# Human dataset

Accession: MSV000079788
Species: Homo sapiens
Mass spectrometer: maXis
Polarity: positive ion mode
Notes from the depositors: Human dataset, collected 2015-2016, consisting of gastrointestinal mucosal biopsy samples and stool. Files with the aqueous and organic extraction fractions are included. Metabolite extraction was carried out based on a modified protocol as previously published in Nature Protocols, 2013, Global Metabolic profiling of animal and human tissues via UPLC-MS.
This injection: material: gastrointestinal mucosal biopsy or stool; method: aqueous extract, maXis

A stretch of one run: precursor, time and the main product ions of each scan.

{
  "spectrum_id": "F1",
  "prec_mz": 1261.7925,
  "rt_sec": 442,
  "data": [[120.080, 314], [129.102, 436], [136.075, 451], [204.134, 531], [314.116, 688], [315.128, 310], [326.170, 1000], [429.186, 277], [454.228, 428], [616.175, 707], [617.180, 290], [631.340, 420], [741.321, 443], [794.405, 531], [795.404, 378], [907.486, 396], [1020.572, 407], [1091.608, 326]]
}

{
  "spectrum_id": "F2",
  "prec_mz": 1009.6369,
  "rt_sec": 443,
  "data": [[120.081, 1000], [129.102, 448], [136.076, 987], [157.133, 282], [171.112, 273], [183.149, 535], [204.134, 461], [217.064, 236], [244.093, 446], [284.198, 306], [314.115, 302], [315.128, 449], [326.171, 610], [454.230, 263], [616.177, 342], [794.402, 543], [795.402, 270], [907.484, 254]]
}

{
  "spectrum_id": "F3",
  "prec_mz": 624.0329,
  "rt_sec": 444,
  "data": [[269.935, 12], [289.942, 11], [331.954, 21], [351.960, 11], [393.969, 23], [413.977, 20], [415.972, 19], [455.987, 27], [475.992, 30], [477.988, 47], [540.005, 118], [541.008, 16], [558.015, 44], [622.029, 1000], [624.033, 24]]
}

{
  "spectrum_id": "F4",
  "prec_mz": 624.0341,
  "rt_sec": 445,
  "data": [[331.954, 18], [351.960, 13], [393.970, 26], [413.978, 22], [415.971, 25], [455.987, 29], [475.992, 32], [477.989, 47], [540.006, 119], [541.008, 15], [558.015, 49], [622.030, 1000], [624.032, 24]]
}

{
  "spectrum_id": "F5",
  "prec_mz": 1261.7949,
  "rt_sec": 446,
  "data": [[120.080, 908], [129.102, 715], [136.075, 615], [183.149, 606], [204.134, 901], [244.092, 376], [314.116, 702], [315.127, 644], [326.170, 1000], [454.230, 487], [525.266, 430], [616.177, 626], [631.342, 517], [794.404, 832], [795.407, 357], [907.489, 623], [1020.571, 551], [1091.602, 433]]
}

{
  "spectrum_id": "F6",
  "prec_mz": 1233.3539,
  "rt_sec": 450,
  "data": [[102.054, 130], [120.080, 343], [129.100, 346], [136.075, 246], [138.053, 200], [143.114, 130], [157.132, 126], [159.092, 155], [183.151, 139], [571.176, 228], [572.186, 143], [585.133, 135], [615.166, 1000], [616.172, 890], [617.174, 459], [618.180, 158], [1231.346, 377], [1233.361, 167]]
}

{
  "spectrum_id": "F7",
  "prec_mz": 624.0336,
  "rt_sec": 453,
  "data": [[289.942, 11], [331.954, 22], [351.959, 13], [393.971, 35], [413.976, 30], [415.972, 23], [455.987, 32], [457.982, 11], [475.993, 37], [477.990, 53], [540.005, 135], [541.008, 15], [558.017, 51], [622.029, 1000], [624.033, 23]]
}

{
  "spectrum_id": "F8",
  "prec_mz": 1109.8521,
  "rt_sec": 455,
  "data": [[110.070, 455], [120.080, 528], [129.101, 1000], [136.075, 538], [159.089, 529], [171.113, 269], [173.128, 317], [200.104, 292], [229.117, 297], [231.117, 293], [249.159, 382], [271.140, 358], [329.147, 278], [340.162, 263], [434.712, 274], [738.050, 262], [739.373, 267], [827.743, 248]]
}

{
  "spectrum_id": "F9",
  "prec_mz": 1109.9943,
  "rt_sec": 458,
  "data": [[110.071, 518], [120.080, 753], [129.101, 1000], [130.063, 241], [136.075, 466], [159.089, 492], [186.083, 234], [186.122, 326], [200.100, 282], [211.147, 218], [226.117, 206], [229.118, 323], [240.101, 201], [240.134, 219], [249.158, 209], [258.104, 185], [271.140, 187], [311.173, 236]]
}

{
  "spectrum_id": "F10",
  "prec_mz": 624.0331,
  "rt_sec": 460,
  "data": [[289.943, 12], [331.953, 14], [351.959, 14], [393.970, 34], [413.976, 20], [415.971, 21], [455.985, 22], [457.983, 11], [475.993, 25], [477.988, 48], [540.005, 115], [541.006, 13], [558.015, 38], [622.030, 1000], [624.033, 20]]
}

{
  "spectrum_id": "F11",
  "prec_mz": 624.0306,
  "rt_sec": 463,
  "data": [[289.941, 12], [331.955, 17], [351.961, 14], [393.971, 31], [413.977, 24], [415.971, 18], [455.987, 32], [457.981, 11], [475.993, 31], [477.989, 59], [540.005, 137], [541.007, 20], [558.016, 50], [622.030, 1000], [624.034, 22]]
}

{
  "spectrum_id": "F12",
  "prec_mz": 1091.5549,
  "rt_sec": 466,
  "data": [[120.080, 742], [129.101, 1000], [136.076, 516], [138.054, 980], [168.066, 598], [200.101, 473], [204.087, 514], [230.114, 539], [271.139, 592], [311.168, 592], [312.114, 439], [328.159, 453], [343.162, 501], [366.140, 435], [652.331, 567], [676.010, 459], [755.715, 574], [977.505, 422]]
}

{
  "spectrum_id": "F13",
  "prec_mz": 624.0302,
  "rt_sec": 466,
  "data": [[331.953, 15], [351.958, 10], [393.969, 31], [413.975, 19], [415.974, 13], [455.985, 31], [475.992, 26], [477.987, 44], [540.005, 103], [541.008, 16], [558.016, 46], [622.029, 1000], [624.032, 17]]
}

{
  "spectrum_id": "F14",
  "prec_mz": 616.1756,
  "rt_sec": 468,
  "data": [[477.987, 9], [497.144, 11], [498.146, 48], [499.151, 15], [499.218, 7], [543.141, 19], [555.166, 28], [556.169, 17], [557.162, 487], [558.164, 204], [558.241, 9], [558.303, 7], [559.167, 31], [560.164, 7], [598.151, 7], [613.943, 7], [614.177, 87], [616.175, 1000]]
}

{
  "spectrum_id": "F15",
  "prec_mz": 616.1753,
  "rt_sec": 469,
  "data": [[268.777, 8], [341.139, 10], [386.837, 8], [457.981, 8], [475.997, 8], [498.150, 53], [499.147, 14], [511.158, 8], [543.143, 25], [544.164, 13], [555.168, 20], [556.165, 9], [557.162, 451], [558.164, 169], [559.172, 32], [614.179, 79], [614.328, 8], [616.175, 1000]]
}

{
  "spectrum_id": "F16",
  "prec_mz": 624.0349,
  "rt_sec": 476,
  "data": [[289.944, 15], [331.955, 12], [351.959, 13], [393.970, 38], [395.966, 11], [413.976, 17], [415.972, 22], [455.987, 25], [475.992, 27], [477.988, 49], [540.005, 121], [541.005, 19], [558.016, 44], [622.030, 1000], [624.033, 24]]
}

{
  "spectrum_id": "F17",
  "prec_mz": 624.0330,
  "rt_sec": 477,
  "data": [[269.936, 12], [290.928, 12], [331.953, 16], [333.949, 11], [351.958, 15], [393.968, 31], [413.975, 18], [415.971, 23], [455.986, 29], [475.993, 36], [477.987, 50], [540.005, 128], [541.006, 17], [558.015, 36], [622.029, 1000], [624.032, 22]]
}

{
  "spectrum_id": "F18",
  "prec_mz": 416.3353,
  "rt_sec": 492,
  "data": [[104.106, 108], [107.082, 122], [119.082, 158], [121.100, 100], [133.063, 366], [141.956, 111], [144.099, 127], [145.051, 271], [157.895, 106], [211.827, 114], [238.925, 105], [241.016, 103], [280.300, 102], [287.913, 105], [307.860, 113], [339.254, 117], [361.239, 106], [416.336, 1000]]
}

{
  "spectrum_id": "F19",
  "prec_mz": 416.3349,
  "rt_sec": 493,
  "data": [[108.091, 141], [119.086, 348], [125.098, 153], [129.077, 149], [133.064, 217], [134.068, 166], [136.148, 139], [144.102, 360], [145.050, 236], [162.114, 174], [184.067, 172], [256.941, 143], [257.119, 149], [268.826, 139], [329.953, 145], [334.853, 153], [339.257, 172], [416.334, 1000]]
}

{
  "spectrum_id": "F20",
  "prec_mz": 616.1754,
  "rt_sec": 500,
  "data": [[244.109, 43], [261.948, 38], [325.040, 38], [379.173, 39], [461.185, 50], [461.787, 40], [462.210, 41], [477.995, 38], [498.139, 76], [513.135, 39], [540.004, 44], [540.095, 42], [555.174, 48], [555.289, 42], [557.163, 411], [558.162, 237], [614.177, 70], [616.174, 1000]]
}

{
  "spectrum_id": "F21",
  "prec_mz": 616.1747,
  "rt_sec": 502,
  "data": [[85.082, 57], [145.104, 38], [152.056, 37], [161.136, 38], [185.080, 38], [282.943, 40], [284.017, 38], [300.011, 60], [309.131, 41], [357.196, 44], [436.323, 41], [498.145, 39], [539.995, 42], [555.165, 89], [557.162, 456], [558.164, 302], [614.184, 154], [616.174, 1000]]
}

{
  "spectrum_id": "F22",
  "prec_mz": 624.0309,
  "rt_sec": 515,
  "data": [[289.940, 17], [331.954, 24], [351.961, 12], [393.970, 33], [413.975, 16], [415.971, 20], [455.986, 25], [475.991, 26], [477.988, 48], [540.005, 108], [541.009, 17], [558.016, 43], [622.029, 1000], [624.030, 22]]
}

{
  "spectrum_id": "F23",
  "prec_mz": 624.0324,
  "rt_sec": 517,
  "data": [[289.943, 17], [290.927, 10], [331.952, 18], [351.959, 14], [353.955, 10], [393.970, 33], [413.976, 23], [415.972, 17], [455.986, 29], [475.992, 21], [477.988, 61], [540.005, 120], [541.008, 17], [558.016, 39], [622.029, 1000], [624.033, 22]]
}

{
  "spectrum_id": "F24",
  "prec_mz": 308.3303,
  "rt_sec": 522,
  "data": [[112.989, 272], [113.033, 156], [118.918, 280], [124.999, 219], [131.002, 200], [136.929, 347], [162.945, 276], [166.063, 262], [184.072, 1000], [192.961, 189], [198.971, 211], [210.966, 241], [240.025, 198], [240.100, 395], [256.029, 212], [260.044, 159], [268.156, 168], [269.013, 216]]
}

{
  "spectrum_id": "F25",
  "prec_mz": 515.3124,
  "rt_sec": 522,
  "data": [[104.107, 398], [105.110, 28], [146.981, 268], [180.956, 27], [184.072, 52], [240.098, 27], [313.273, 258], [314.277, 27], [334.960, 31], [415.223, 23], [449.199, 33], [459.247, 1000], [460.251, 108], [478.264, 22], [478.327, 92], [479.332, 21], [486.282, 22], [515.310, 30]]
}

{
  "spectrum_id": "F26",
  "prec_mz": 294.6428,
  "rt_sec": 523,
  "data": [[104.107, 246], [117.958, 184], [170.912, 234], [178.922, 353], [184.072, 332], [184.932, 204], [196.928, 180], [212.943, 281], [214.938, 217], [237.991, 810], [252.956, 220], [255.007, 180], [256.004, 1000], [257.007, 255], [258.004, 187], [259.010, 237], [269.002, 168], [274.012, 187]]
}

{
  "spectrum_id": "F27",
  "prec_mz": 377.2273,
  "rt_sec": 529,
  "data": [[95.087, 84], [112.090, 114], [124.999, 160], [127.004, 82], [136.929, 120], [137.098, 99], [146.102, 81], [151.118, 78], [152.144, 114], [169.032, 75], [184.072, 1000], [185.077, 133], [198.149, 99], [230.134, 79], [236.164, 92], [240.094, 78], [257.075, 85], [302.823, 76]]
}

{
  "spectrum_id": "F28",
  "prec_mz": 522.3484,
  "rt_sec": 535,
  "data": [[104.105, 215], [105.108, 11], [124.998, 88], [166.060, 16], [184.071, 1000], [185.073, 57], [258.106, 25], [339.283, 36], [504.336, 42], [505.338, 12], [522.347, 175]]
}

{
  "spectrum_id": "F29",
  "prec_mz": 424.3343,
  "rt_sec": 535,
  "data": [[102.936, 111], [135.114, 185], [144.099, 296], [145.100, 153], [158.037, 137], [161.131, 109], [165.129, 130], [182.993, 109], [184.068, 158], [209.009, 113], [223.075, 109], [255.983, 111], [258.079, 108], [263.230, 148], [297.190, 109], [314.017, 156], [322.056, 113], [424.333, 1000]]
}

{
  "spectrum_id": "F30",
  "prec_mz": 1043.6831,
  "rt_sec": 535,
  "data": [[104.104, 171], [120.077, 41], [136.072, 41], [159.090, 55], [183.151, 29], [184.070, 323], [185.073, 23], [244.090, 28], [485.251, 56], [504.334, 72], [505.332, 40], [522.347, 1000], [523.349, 292], [524.356, 56], [536.364, 32], [544.329, 45], [625.441, 30], [1043.681, 99]]
}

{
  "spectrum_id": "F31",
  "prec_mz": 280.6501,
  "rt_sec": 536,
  "data": [[104.105, 529], [112.989, 444], [118.919, 407], [124.996, 416], [136.928, 581], [140.923, 208], [154.941, 451], [162.943, 258], [166.060, 236], [167.084, 203], [172.954, 193], [177.065, 260], [184.071, 1000], [192.904, 194], [192.960, 218], [200.862, 171], [210.963, 196], [228.975, 286]]
}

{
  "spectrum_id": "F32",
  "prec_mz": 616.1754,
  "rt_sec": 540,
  "data": [[104.104, 112], [137.056, 74], [226.008, 105], [269.880, 84], [280.154, 73], [285.161, 73], [313.275, 77], [322.997, 73], [347.121, 80], [401.063, 90], [459.258, 110], [476.238, 96], [494.212, 73], [506.474, 74], [557.162, 332], [558.161, 170], [559.145, 72], [616.174, 1000]]
}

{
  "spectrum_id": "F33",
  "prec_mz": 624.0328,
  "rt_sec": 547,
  "data": [[269.936, 12], [331.953, 16], [351.958, 15], [393.969, 29], [413.975, 18], [415.970, 17], [455.985, 24], [475.993, 22], [477.989, 44], [540.004, 115], [541.008, 11], [558.015, 32], [622.029, 1000], [624.032, 24]]
}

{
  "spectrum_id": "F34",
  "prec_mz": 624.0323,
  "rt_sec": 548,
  "data": [[289.942, 12], [331.954, 13], [351.958, 11], [393.970, 31], [413.976, 17], [415.970, 17], [455.985, 17], [475.993, 29], [477.988, 40], [540.005, 119], [541.006, 17], [558.017, 28], [622.029, 1000], [624.031, 26]]
}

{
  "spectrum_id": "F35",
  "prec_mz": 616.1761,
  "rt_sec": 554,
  "data": [[104.056, 114], [122.073, 159], [147.076, 116], [225.039, 177], [248.977, 114], [329.917, 123], [341.299, 150], [425.824, 116], [473.198, 136], [498.148, 134], [554.155, 137], [557.159, 479], [558.165, 288], [560.337, 130], [560.889, 112], [561.337, 139], [614.184, 211], [616.175, 1000]]
}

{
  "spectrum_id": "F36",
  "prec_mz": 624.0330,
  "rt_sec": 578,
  "data": [[289.942, 11], [331.953, 22], [351.960, 16], [353.955, 10], [393.969, 25], [413.974, 25], [415.971, 22], [455.987, 26], [475.993, 28], [477.988, 59], [540.005, 120], [541.005, 19], [558.015, 50], [622.029, 1000], [624.032, 24]]
}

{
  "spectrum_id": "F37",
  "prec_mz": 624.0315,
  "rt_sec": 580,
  "data": [[287.948, 12], [289.941, 11], [331.953, 21], [351.959, 14], [393.971, 29], [413.975, 23], [415.970, 23], [455.984, 33], [475.994, 31], [477.987, 56], [540.005, 129], [541.007, 19], [558.015, 44], [622.029, 1000], [624.034, 22]]
}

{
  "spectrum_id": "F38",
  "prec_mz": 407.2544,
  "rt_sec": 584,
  "data": [[94.986, 102], [98.961, 103], [112.999, 750], [115.952, 111], [118.939, 100], [129.971, 122], [164.002, 100], [164.145, 102], [169.026, 1000], [189.161, 108], [205.000, 114], [205.040, 95], [227.092, 143], [234.107, 99], [259.131, 105], [277.155, 100], [342.888, 107], [367.189, 105]]
}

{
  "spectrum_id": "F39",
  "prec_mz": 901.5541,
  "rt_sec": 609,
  "data": [[102.056, 202], [112.998, 141], [120.079, 208], [129.103, 218], [136.075, 321], [169.025, 1000], [249.122, 172], [277.142, 186], [314.219, 141], [339.288, 884], [340.293, 312], [377.155, 135], [385.190, 180], [433.271, 292], [434.276, 200], [473.261, 184], [872.444, 137], [897.600, 162]]
}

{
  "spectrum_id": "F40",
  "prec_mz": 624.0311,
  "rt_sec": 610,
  "data": [[331.952, 19], [351.957, 16], [353.954, 11], [393.969, 27], [413.975, 18], [415.971, 22], [455.987, 27], [457.982, 12], [475.993, 26], [477.989, 46], [540.005, 122], [541.009, 15], [558.015, 32], [622.029, 1000], [624.032, 25]]
}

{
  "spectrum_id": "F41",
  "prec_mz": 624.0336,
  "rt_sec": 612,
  "data": [[289.941, 12], [331.953, 12], [351.959, 13], [393.970, 32], [413.976, 23], [415.972, 20], [455.985, 23], [457.982, 10], [475.991, 37], [477.987, 52], [540.005, 121], [541.005, 17], [558.014, 54], [622.029, 1000], [624.032, 20]]
}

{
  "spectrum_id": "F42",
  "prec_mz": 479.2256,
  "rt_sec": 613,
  "data": [[93.085, 84], [134.958, 91], [169.025, 141], [177.030, 70], [193.039, 75], [292.821, 74], [293.106, 83], [304.915, 76], [318.156, 76], [320.775, 79], [332.930, 80], [338.010, 84], [339.282, 100], [341.315, 108], [343.306, 71], [359.212, 72], [379.165, 78], [479.227, 1000]]
}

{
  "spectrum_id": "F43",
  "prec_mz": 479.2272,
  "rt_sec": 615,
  "data": [[109.104, 105], [112.998, 165], [132.993, 91], [176.985, 91], [184.070, 139], [186.014, 92], [216.922, 127], [231.046, 103], [242.958, 136], [253.185, 92], [273.957, 95], [294.988, 91], [336.025, 95], [352.077, 94], [396.150, 92], [418.871, 100], [477.362, 94], [479.229, 1000]]
}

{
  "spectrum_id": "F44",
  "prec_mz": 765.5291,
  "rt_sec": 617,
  "data": [[120.080, 210], [129.101, 146], [130.084, 129], [143.026, 127], [159.096, 159], [165.111, 134], [173.127, 147], [184.072, 278], [223.143, 134], [285.173, 376], [286.176, 168], [303.182, 224], [303.222, 124], [402.202, 156], [441.223, 219], [495.235, 139], [616.295, 136], [765.534, 1000]]
}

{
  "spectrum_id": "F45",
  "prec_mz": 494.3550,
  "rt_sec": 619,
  "data": [[156.962, 627], [169.018, 185], [184.070, 218], [202.985, 118], [214.023, 105], [303.181, 143], [322.343, 1000], [323.346, 644], [327.169, 110], [340.352, 449], [341.353, 136], [369.295, 318], [413.315, 153], [414.327, 108], [421.324, 181], [463.213, 471], [464.223, 143], [494.357, 205]]
}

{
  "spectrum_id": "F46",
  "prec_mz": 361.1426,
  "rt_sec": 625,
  "data": [[122.970, 271], [130.999, 562], [140.987, 596], [154.977, 281], [154.996, 1000], [155.985, 277], [156.992, 339], [166.997, 538], [168.992, 627], [174.989, 311], [176.995, 393], [187.003, 326], [189.003, 421], [191.001, 344], [201.017, 333], [203.006, 294], [210.995, 292], [215.007, 277]]
}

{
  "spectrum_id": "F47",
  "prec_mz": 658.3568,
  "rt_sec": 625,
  "data": [[133.980, 305], [166.003, 182], [178.007, 184], [182.000, 423], [185.009, 181], [186.010, 181], [189.002, 198], [214.041, 261], [222.032, 188], [226.026, 202], [230.065, 216], [287.077, 300], [355.134, 202], [356.145, 674], [357.146, 1000], [358.146, 324], [359.148, 228], [616.171, 189]]
}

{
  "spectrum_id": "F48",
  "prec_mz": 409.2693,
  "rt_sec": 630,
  "data": [[94.990, 86], [95.089, 68], [109.099, 109], [112.999, 1000], [139.014, 70], [142.008, 72], [169.026, 639], [170.029, 80], [171.031, 69], [175.992, 65], [195.070, 75], [206.077, 89], [234.923, 69], [243.032, 74], [291.089, 68], [335.155, 84], [349.200, 73], [361.275, 67]]
}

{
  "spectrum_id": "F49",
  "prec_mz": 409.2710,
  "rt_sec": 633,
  "data": [[89.060, 86], [113.000, 723], [115.010, 70], [131.975, 144], [133.969, 81], [149.138, 76], [150.944, 71], [169.026, 1000], [172.030, 75], [192.040, 70], [208.057, 72], [243.045, 71], [249.181, 71], [252.096, 73], [253.999, 82], [254.154, 71], [255.131, 77], [317.169, 72]]
}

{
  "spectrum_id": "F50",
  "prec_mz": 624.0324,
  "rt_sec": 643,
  "data": [[331.954, 14], [351.958, 18], [393.969, 28], [413.976, 20], [415.972, 19], [455.987, 25], [457.983, 10], [475.993, 26], [477.988, 55], [540.005, 130], [541.006, 19], [558.015, 45], [622.029, 1000], [624.033, 32]]
}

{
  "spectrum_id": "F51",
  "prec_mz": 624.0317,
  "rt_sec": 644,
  "data": [[331.953, 18], [351.958, 14], [393.969, 26], [413.974, 17], [415.970, 16], [455.986, 23], [457.980, 11], [475.991, 21], [477.988, 48], [478.986, 12], [540.005, 121], [541.006, 19], [558.015, 37], [622.029, 1000], [624.031, 24]]
}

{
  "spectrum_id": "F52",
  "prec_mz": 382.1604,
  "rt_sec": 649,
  "data": [[140.984, 610], [143.000, 370], [148.991, 425], [150.984, 526], [151.992, 326], [152.992, 335], [153.992, 335], [159.014, 282], [164.995, 563], [165.023, 370], [167.002, 808], [169.017, 300], [189.005, 1000], [190.999, 510], [199.002, 342], [205.019, 441], [211.028, 379], [382.165, 310]]
}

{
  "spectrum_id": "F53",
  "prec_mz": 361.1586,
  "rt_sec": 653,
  "data": [[130.996, 1000], [139.000, 434], [140.980, 642], [142.995, 591], [148.986, 624], [153.017, 552], [154.995, 865], [157.011, 473], [164.991, 457], [166.997, 915], [170.992, 490], [174.987, 621], [181.011, 530], [182.992, 493], [185.005, 426], [189.001, 762], [209.006, 421], [223.020, 672]]
}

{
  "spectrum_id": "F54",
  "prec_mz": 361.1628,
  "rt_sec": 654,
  "data": [[130.998, 603], [140.983, 1000], [142.978, 646], [143.001, 427], [148.987, 677], [151.003, 506], [152.997, 455], [154.998, 800], [156.992, 496], [164.993, 572], [166.999, 631], [170.993, 587], [177.016, 543], [181.012, 712], [185.008, 909], [189.003, 585], [193.014, 450], [211.023, 531]]
}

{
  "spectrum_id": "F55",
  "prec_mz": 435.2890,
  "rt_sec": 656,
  "data": [[50.966, 29], [113.000, 922], [151.011, 30], [153.994, 35], [169.027, 1000], [170.029, 125], [171.032, 29], [173.037, 29], [187.036, 35], [212.916, 29], [244.054, 41], [248.950, 27], [252.945, 30], [260.935, 35], [284.971, 51], [288.966, 32], [322.999, 34], [330.164, 27]]
}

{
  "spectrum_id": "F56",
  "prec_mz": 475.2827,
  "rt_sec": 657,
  "data": [[134.983, 312], [204.012, 108], [209.019, 286], [251.049, 360], [307.110, 232], [308.122, 126], [337.206, 186], [339.289, 174], [341.306, 954], [342.310, 199], [343.192, 154], [343.315, 224], [344.206, 149], [355.227, 109], [363.171, 190], [381.296, 220], [473.266, 290], [475.284, 1000]]
}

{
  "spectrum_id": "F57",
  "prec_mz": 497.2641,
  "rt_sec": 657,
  "data": [[99.081, 106], [104.107, 107], [105.069, 99], [124.939, 181], [156.963, 173], [169.025, 217], [184.074, 217], [195.078, 120], [212.994, 203], [335.150, 118], [369.293, 101], [373.719, 107], [410.270, 115], [453.253, 101], [463.218, 233], [465.234, 225], [495.253, 139], [497.267, 1000]]
}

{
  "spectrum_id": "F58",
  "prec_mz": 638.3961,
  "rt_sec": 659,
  "data": [[181.999, 272], [194.002, 225], [210.035, 225], [212.027, 219], [214.047, 328], [221.023, 289], [222.033, 335], [228.061, 219], [234.028, 236], [312.155, 245], [334.158, 374], [335.168, 308], [337.165, 228], [340.150, 444], [357.141, 227], [358.161, 680], [359.166, 1000], [361.169, 236]]
}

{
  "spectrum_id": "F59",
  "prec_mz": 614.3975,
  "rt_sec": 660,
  "data": [[133.083, 194], [152.998, 171], [182.009, 161], [215.049, 166], [224.052, 206], [238.064, 242], [255.069, 269], [277.087, 433], [278.094, 475], [279.096, 157], [289.093, 209], [295.099, 243], [332.140, 262], [333.149, 240], [334.161, 1000], [335.165, 659], [337.163, 296], [352.169, 281]]
}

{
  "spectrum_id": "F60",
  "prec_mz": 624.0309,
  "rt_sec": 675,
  "data": [[289.941, 14], [331.952, 17], [351.957, 12], [393.968, 33], [413.975, 21], [415.970, 21], [455.984, 36], [475.991, 29], [477.987, 48], [478.987, 10], [540.003, 130], [541.006, 16], [558.013, 46], [622.027, 1000], [624.030, 24]]
}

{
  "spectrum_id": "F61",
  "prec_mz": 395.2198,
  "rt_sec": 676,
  "data": [[98.972, 219], [141.957, 210], [156.978, 262], [157.017, 239], [158.994, 927], [160.990, 228], [170.994, 546], [173.010, 570], [174.014, 293], [174.989, 1000], [177.004, 222], [181.051, 228], [184.985, 520], [185.009, 462], [189.004, 548], [211.079, 215], [313.165, 303], [331.177, 281]]
}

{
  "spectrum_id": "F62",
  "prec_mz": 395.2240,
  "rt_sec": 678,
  "data": [[116.976, 285], [126.968, 312], [145.015, 377], [157.016, 260], [158.995, 459], [167.035, 291], [170.996, 829], [173.010, 604], [174.992, 1000], [181.054, 303], [184.992, 330], [185.012, 426], [186.982, 395], [189.007, 601], [199.000, 281], [199.028, 653], [313.167, 409], [331.180, 390]]
}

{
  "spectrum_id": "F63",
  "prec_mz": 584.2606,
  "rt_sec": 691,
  "data": [[211.085, 19], [213.101, 26], [227.119, 31], [269.105, 23], [271.108, 41], [271.143, 33], [272.109, 17], [284.113, 26], [286.131, 180], [287.134, 46], [297.122, 97], [298.129, 28], [299.138, 1000], [300.140, 235], [301.143, 21], [511.232, 27], [525.247, 18], [584.262, 48]]
}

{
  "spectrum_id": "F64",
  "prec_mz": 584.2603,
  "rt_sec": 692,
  "data": [[211.123, 17], [213.101, 20], [227.116, 62], [257.123, 18], [269.102, 20], [271.107, 23], [271.141, 33], [272.147, 17], [284.112, 23], [285.120, 27], [286.129, 228], [287.133, 45], [297.123, 76], [299.138, 1000], [300.142, 263], [301.145, 38], [569.244, 20], [584.258, 36]]
}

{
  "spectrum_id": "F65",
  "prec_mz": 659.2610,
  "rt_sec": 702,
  "data": [[120.082, 107], [129.102, 118], [159.112, 94], [185.147, 119], [228.137, 94], [236.110, 111], [237.070, 100], [253.062, 97], [266.261, 98], [269.155, 95], [297.200, 101], [314.193, 94], [334.149, 95], [336.164, 144], [371.025, 115], [602.430, 98], [616.152, 119], [659.259, 1000]]
}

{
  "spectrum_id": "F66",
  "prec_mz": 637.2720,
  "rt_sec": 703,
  "data": [[147.109, 115], [189.156, 34], [227.032, 37], [239.034, 149], [295.094, 58], [337.006, 432], [338.009, 111], [393.066, 415], [394.071, 70], [469.091, 67], [470.087, 34], [525.154, 410], [526.159, 96], [527.161, 33], [581.212, 1000], [582.216, 319], [583.222, 69], [637.271, 304]]
}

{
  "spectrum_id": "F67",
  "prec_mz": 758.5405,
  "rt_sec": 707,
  "data": [[110.069, 59], [119.070, 41], [120.076, 55], [129.097, 115], [160.062, 48], [184.067, 1000], [185.074, 62], [200.105, 44], [217.125, 42], [243.134, 43], [357.168, 43], [426.779, 44], [436.234, 41], [483.271, 56], [558.765, 43], [566.256, 45], [604.978, 41], [758.539, 103]]
}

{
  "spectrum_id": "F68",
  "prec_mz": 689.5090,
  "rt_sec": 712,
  "data": [[109.098, 112], [110.069, 139], [126.967, 105], [181.103, 188], [195.116, 133], [207.115, 108], [222.092, 120], [266.122, 102], [316.899, 102], [336.168, 112], [336.241, 106], [337.204, 102], [351.183, 134], [466.266, 116], [473.319, 105], [505.280, 103], [588.227, 106], [689.506, 1000]]
}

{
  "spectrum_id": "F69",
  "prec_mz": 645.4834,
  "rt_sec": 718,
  "data": [[162.910, 108], [174.990, 102], [212.054, 100], [246.935, 100], [305.939, 96], [342.794, 107], [349.261, 98], [354.167, 108], [357.177, 100], [361.121, 129], [410.034, 98], [450.732, 96], [470.686, 122], [475.275, 188], [480.282, 102], [493.077, 112], [622.186, 107], [645.483, 1000]]
}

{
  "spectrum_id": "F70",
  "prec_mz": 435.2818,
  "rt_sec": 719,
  "data": [[94.993, 63], [111.082, 73], [112.999, 470], [128.991, 58], [140.893, 62], [142.135, 64], [156.978, 61], [159.978, 79], [169.025, 1000], [170.026, 118], [181.020, 59], [184.071, 58], [185.008, 65], [189.127, 62], [191.025, 61], [199.006, 62], [213.043, 60], [331.169, 60]]
}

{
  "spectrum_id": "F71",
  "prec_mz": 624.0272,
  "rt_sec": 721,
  "data": [[269.933, 10], [289.941, 16], [290.924, 13], [331.952, 18], [351.956, 14], [393.966, 27], [413.973, 20], [415.967, 21], [455.982, 31], [475.989, 34], [477.984, 57], [540.001, 124], [541.003, 19], [558.010, 45], [622.024, 1000], [624.026, 25]]
}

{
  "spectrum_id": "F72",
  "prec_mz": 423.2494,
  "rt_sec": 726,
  "data": [[116.974, 372], [130.998, 455], [158.973, 260], [158.995, 728], [167.037, 332], [170.994, 339], [172.991, 297], [173.010, 827], [174.989, 682], [181.051, 376], [184.984, 372], [185.010, 599], [189.004, 1000], [195.067, 365], [199.024, 401], [341.196, 493], [359.207, 491], [377.218, 273]]
}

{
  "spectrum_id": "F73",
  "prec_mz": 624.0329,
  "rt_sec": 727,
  "data": [[289.943, 13], [290.926, 14], [331.953, 25], [351.959, 16], [393.970, 43], [395.965, 10], [413.976, 23], [415.971, 21], [455.987, 35], [457.980, 14], [475.993, 36], [477.989, 66], [540.005, 136], [541.007, 16], [558.015, 45], [622.029, 1000], [624.033, 27]]
}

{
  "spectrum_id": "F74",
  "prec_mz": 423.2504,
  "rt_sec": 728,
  "data": [[116.972, 605], [153.023, 535], [156.981, 513], [158.995, 1000], [160.988, 480], [170.995, 895], [173.008, 862], [174.989, 807], [177.005, 447], [181.052, 469], [184.984, 945], [185.008, 765], [189.006, 954], [199.004, 599], [199.025, 691], [341.199, 489], [359.208, 653], [377.225, 509]]
}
